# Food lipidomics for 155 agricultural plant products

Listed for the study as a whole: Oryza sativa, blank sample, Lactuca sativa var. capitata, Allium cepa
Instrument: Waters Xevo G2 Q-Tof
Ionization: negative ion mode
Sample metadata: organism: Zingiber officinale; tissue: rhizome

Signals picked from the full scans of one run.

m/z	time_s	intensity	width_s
134.037	518	2.8e2	2
669.454	519	5.3e2	3
756.444	519	2.0e2	5
106.041	519	1.7e2	5
142.881	519	2.8e2	2
123.060	519	1.6e2	4
101.937	520	2.3e2	3
219.849	520	3.4e2	3
696.472	520	2.9e2	2
324.712	520	1.7e2	4
670.456	521	2.3e2	1
148.050	521	1.6e2	5
109.041	521	5.9e2	2
139.010	522	1.8e2	2
673.464	522	2.2e2	2
101.935	522	1.7e2	1
136.052	523	3.2e2	1
319.231	523	2.0e2	2
137.031	523	1.6e2	2
127.053	523	1.8e2	2
144.058	523	1.7e2	2
673.478	523	3.0e2	4
756.445	524	2.6e2	2
187.946	524	2.9e2	2
221.845	524	2.4e2	2
693.448	524	2.3e2	3
159.976	524	1.6e2	2
322.715	525	2.6e2	3
485.286	525	2.2e2	4
697.471	526	2.2e2	2
300.206	526	1.7e2	1
159.982	526	3.9e2	2
162.894	526	1.7e2	1
106.041	526	2.2e2	3
672.457	527	5.7e2	2
195.815	527	3.5e2	3
734.457	527	3.0e2	1
146.967	527	2.5e2	2
673.475	528	2.9e2	3
669.457	528	2.5e2	1
123.058	528	2.5e2	2
144.058	528	1.6e2	1
101.934	528	2.1e2	5
144.881	529	4.9e2	2
699.499	529	1.8e2	2
121.046	529	1.6e2	5
696.463	529	5.7e2	6
756.444	529	2.4e2	2
187.940	529	2.3e2	2
320.713	529	4.4e2	2
696.470	529	4.0e2	7
299.201	529	6.9e2	6
109.037	529	5.4e2	4
300.209	529	2.6e2	2
199.805	529	1.9e2	2
159.979	529	1.8e2	2
142.883	530	2.3e2	5
195.810	530	2.1e2	2
673.467	530	2.8e2	2
1590.191	530	1.9e2	2
106.040	530	1.7e2	1
144.884	531	3.3e2	2
694.459	531	2.3e2	3
320.718	531	3.8e2	2
257.824	531	1.7e2	2
158.971	532	6.5e2	2
1590.209	532	3.4e2	2
672.468	533	7.8e2	4
100.929	533	5.8e2	2
697.485	533	3.0e2	4
322.713	534	2.3e2	3
734.452	534	2.8e2	2
1590.184	534	1.9e2	3
139.006	534	2.6e2	4
219.846	534	2.5e2	5
195.814	535	5.8e2	2
199.802	535	3.2e2	3
802.559	535	3.0e2	2
180.837	535	6.5e2	3
197.809	535	5.8e2	3
219.850	536	4.4e2	1
1027.835	536	2.0e2	3
137.030	536	1.7e2	2
696.466	536	3.6e2	3
109.040	536	8.1e2	6
146.965	537	3.3e2	2
322.718	537	2.4e2	3
430.633	537	1.6e2	2
101.934	538	2.1e2	4
121.041	538	2.0e2	1
133.043	538	1.6e2	2
673.487	538	5.3e2	2
221.843	538	1.8e2	1
699.488	539	1.8e2	3
299.200	539	7.1e2	2
109.043	539	6.3e2	2
130.039	539	2.6e2	2
1589.225	539	2.4e2	2
693.446	539	2.4e2	2
734.450	539	3.3e2	2
187.941	539	1.9e2	2
696.463	539	5.6e2	1
485.268	539	4.2e2	2
219.845	540	3.6e2	1
320.716	540	1.9e2	4
695.470	540	7.7e2	6
144.880	540	4.8e2	1
159.978	540	1.9e2	2
1590.208	541	2.5e2	3
102.933	541	2.5e2	2
200.860	541	1.7e2	1
197.810	541	5.7e2	4
187.943	541	1.8e2	1
693.447	541	3.0e2	2
699.513	541	1.7e2	2
109.043	542	4.4e2	2
697.473	542	2.9e2	3
144.882	542	3.6e2	2
159.974	542	3.1e2	3
485.272	542	2.0e2	3
199.805	542	1.9e2	2
758.463	542	2.4e2	4
299.195	543	5.9e2	1
669.445	544	2.7e2	1
221.848	544	2.6e2	2
146.964	544	2.3e2	1
1590.187	545	2.4e2	3
195.811	545	4.0e2	2
138.020	545	3.6e2	1
322.721	545	3.1e2	2
109.040	546	6.8e2	2
697.486	546	2.3e2	2
673.484	546	3.1e2	3
669.448	546	3.0e2	2
106.043	546	2.6e2	2
324.712	546	2.5e2	2
299.201	547	7.3e2	3
169.874	547	1.8e2	1
180.838	547	6.3e2	5
144.883	547	3.4e2	5
146.967	548	2.4e2	1
699.498	548	3.3e2	2
101.931	548	3.0e2	2
130.039	548	2.3e2	2
320.720	549	3.4e2	3
734.460	549	3.4e2	1
322.716	549	3.0e2	3
756.434	549	2.3e2	2
159.885	549	2.8e2	3
756.443	549	2.8e2	2
195.815	549	4.3e2	1
696.470	549	3.4e2	8
142.882	549	2.8e2	3
159.978	549	1.7e2	2
136.052	550	3.6e2	1
109.041	550	7.7e2	3
672.459	550	4.1e2	2
139.004	551	2.4e2	3
870.609	551	1.9e2	4
162.067	551	4.0e2	2
199.805	551	2.8e2	2
127.048	551	2.0e2	3
123.055	551	1.9e2	4
197.810	552	5.6e2	2
697.486	552	3.0e2	4
673.481	552	2.5e2	3
697.476	552	3.8e2	3
757.438	552	1.8e2	3
299.202	552	6.3e2	3
144.880	552	5.3e2	3
137.037	552	3.1e2	2
695.457	553	7.2e2	3
221.847	553	2.1e2	3
197.808	553	8.2e2	1
187.942	553	2.4e2	2
146.967	553	2.2e2	4
144.882	554	3.6e2	3
669.445	554	3.0e2	2
106.043	555	1.7e2	1
739.450	555	1.8e2	1
197.807	555	5.9e2	3
102.931	555	1.8e2	1
695.465	556	7.0e2	3
319.230	556	3.7e2	2
139.007	556	1.8e2	4
134.036	556	3.6e2	1
699.470	557	1.6e2	2
219.848	557	1.9e2	2
299.200	558	5.0e2	1
696.464	558	5.4e2	3
201.959	558	1.6e2	2
734.468	558	5.3e2	1
320.722	558	2.1e2	6
758.461	559	2.0e2	3
669.456	559	3.6e2	1
697.482	560	2.4e2	3
134.033	560	2.3e2	3
1592.191	560	2.3e2	1
322.716	560	3.6e2	3
693.453	561	6.2e2	2
